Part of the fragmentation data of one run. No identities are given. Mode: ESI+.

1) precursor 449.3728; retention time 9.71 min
447.419 <9.48> 447.297 <12.96>
413.824 <6.38> 408.990 <6.38>
407.993 <12.57> 407.032 <11.22>
389.977 <7.16> 367.189 <6.00>
353.804 <12.38> 330.944 <17.41>
327.945 <19.35> 323.244 <22.63>
318.132 <2.90> 294.955 <16.05>
276.893 <2.71> 271.085 <14.50>
229.948 <14.89> 226.137 <22.63>
225.202 <14.32> 225.129 <22.44>
225.007 <13.34> 154.044 <6.38>
140.115 <19.15> 123.080 <17.21>
99.120 <18.37> 98.985 <100.00>
85.118 <17.41>

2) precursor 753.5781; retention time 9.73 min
753.587 <100.00> 751.601 <2.44>
751.520 <12.06> 751.473 <6.26>
725.474 <2.21> 724.481 <4.43>
712.390 <4.73> 711.442 <4.96>
709.999 <6.34> 706.007 <3.36>
680.254 <5.42> 647.389 <2.75>
625.636 <4.73> 623.873 <3.74>
609.287 <3.74> 575.807 <4.96>
563.091 <4.66> 546.055 <3.67>
526.457 <3.82> 491.320 <2.75>
405.337 <3.97> 320.101 <4.73>
311.294 <1.91> 274.076 <4.43>
264.052 <4.35> 260.789 <5.11>
253.108 <4.12> 232.998 <3.89>

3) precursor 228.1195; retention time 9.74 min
228.124 <100.00> 212.193 <19.15>
145.957 <32.18> 118.982 <9.77>
117.981 <14.75> 101.965 <15.71>

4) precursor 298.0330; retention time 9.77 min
283.174 <17.37> 282.061 <24.82>
280.071 <100.00> 276.047 <31.91>
265.021 <25.88> 263.055 <14.89>
261.050 <19.86> 256.917 <23.75>
255.986 <7.45> 254.278 <18.09>
253.979 <19.15> 232.046 <24.11>
230.098 <15.95> 230.027 <35.45>
229.122 <4.25> 216.036 <23.05>
216.003 <21.98> 205.998 <19.86>
202.010 <26.95> 192.973 <16.31>
187.985 <24.11> 186.980 <21.63>
186.012 <19.51> 179.991 <12.41>
158.987 <9.93> 150.003 <23.05>
118.965 <6.38> 97.103 <39.72>

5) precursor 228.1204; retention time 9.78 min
228.123 <100.00> 187.830 <3.78>
187.131 <1.69> 186.979 <16.80>
185.982 <8.86> 181.976 <9.38>
155.013 <7.03> 145.951 <15.62>

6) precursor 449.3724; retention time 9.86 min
449.377 <10.60> 447.383 <7.06>
447.316 <9.95> 447.248 <11.24>
435.361 <15.73> 413.112 <11.24>
407.983 <7.70> 359.208 <7.39>
323.236 <16.37> 318.014 <8.67>
287.912 <11.72> 267.201 <11.88>
236.118 <13.49> 233.876 <3.53>
186.863 <8.18> 99.100 <6.74>
98.984 <100.00>

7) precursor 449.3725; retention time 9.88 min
430.173 <17.07> 423.992 <10.44>
421.994 <10.64> 408.771 <7.23>
408.004 <7.83> 407.972 <14.26>
381.984 <11.04> 377.225 <8.23>
357.265 <8.84> 328.937 <10.44>
323.236 <10.24> 322.807 <18.07>
320.051 <12.45> 309.129 <14.05>
299.284 <9.03> 295.914 <9.64>
279.157 <9.23> 278.872 <9.64>
260.049 <8.64> 235.089 <11.85>
233.856 <12.25> 225.128 <26.29>
197.917 <8.23> 158.959 <20.08>
116.994 <6.63> 99.015 <15.06>
98.984 <100.00> 85.099 <11.65>

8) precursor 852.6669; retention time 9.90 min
852.677 <100.00> 850.957 <3.23>
849.662 <2.78> 849.576 <3.02>
841.649 <3.40> 808.788 <3.31>
808.041 <3.98> 807.982 <4.56>
788.322 <3.23> 694.960 <3.52>
657.466 <3.27> 642.436 <2.86>
577.982 <2.78> 565.599 <3.40>
558.018 <3.56> 536.880 <3.02>
415.359 <3.44> 372.245 <3.98>
372.098 <4.23> 319.148 <4.81>
316.255 <3.44> 302.104 <2.86>
290.108 <4.81> 284.267 <21.75>
283.264 <94.97> 228.203 <17.03>
227.201 <82.32> 179.121 <3.56>

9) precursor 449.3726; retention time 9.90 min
449.372 <10.21> 447.398 <7.38>
447.313 <11.61> 447.004 <8.48>
446.306 <8.79> 432.076 <4.87>
431.147 <6.59> 425.967 <7.54>
423.986 <11.61> 410.253 <9.42>
409.978 <12.40> 407.995 <8.79>
365.162 <17.27> 361.844 <8.79>
331.187 <7.22> 323.230 <10.36>
305.928 <7.85> 287.038 <17.74>
280.928 <12.56> 258.115 <7.69>
247.921 <11.15> 243.026 <8.32>
229.112 <16.17> 229.015 <15.38>
225.240 <2.83> 184.973 <9.42>
149.023 <13.66> 98.984 <100.00>

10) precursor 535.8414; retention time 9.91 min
535.839 <13.93> 489.805 <100.00>
487.812 <21.75> 471.800 <45.70>
454.796 <12.52> 453.792 <23.63>
451.802 <21.59> 448.655 <12.05>
409.790 <26.93> 408.791 <36.30>
404.782 <16.27> 387.142 <15.97>
381.797 <38.65> 379.787 <11.74>
363.796 <35.21> 318.793 <30.52>
318.756 <12.67> 299.306 <22.53>
284.294 <21.29> 282.282 <60.11>
281.289 <11.74> 280.876 <15.49>
274.803 <19.57> 228.121 <36.62>
208.876 <16.11> 167.865 <12.37>
146.908 <11.90> 133.067 <13.61>

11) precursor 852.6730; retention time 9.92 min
852.675 <95.21> 851.079 <6.33>
832.973 <5.65> 815.258 <7.01>
809.027 <7.50> 807.985 <9.44>
802.911 <6.43> 737.507 <5.06>
724.820 <7.59> 717.747 <5.36>
699.454 <6.92> 684.089 <6.04>
662.451 <6.04> 649.903 <5.26>
569.375 <8.28> 516.690 <6.82>
462.790 <6.04> 355.058 <6.23>
351.185 <6.52> 348.907 <10.42>
335.089 <5.16> 284.271 <14.03>
283.263 <85.01> 265.169 <7.01>
227.201 <100.00> 190.902 <8.47>
175.136 <8.37> 123.055 <7.69>

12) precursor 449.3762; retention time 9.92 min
427.150 <18.20> 427.095 <23.46>
424.903 <8.55> 407.986 <14.48>
386.776 <3.73> 286.066 <8.77>
279.933 <13.16> 262.862 <22.14>
243.135 <13.16> 225.906 <24.34>
130.157 <13.16> 107.954 <11.84>
99.040 <4.82> 98.984 <100.00>
80.949 <28.74>

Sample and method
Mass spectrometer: maXis
This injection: run type: blank
Title: skin swabs
Keywords: skin swabs, lesions
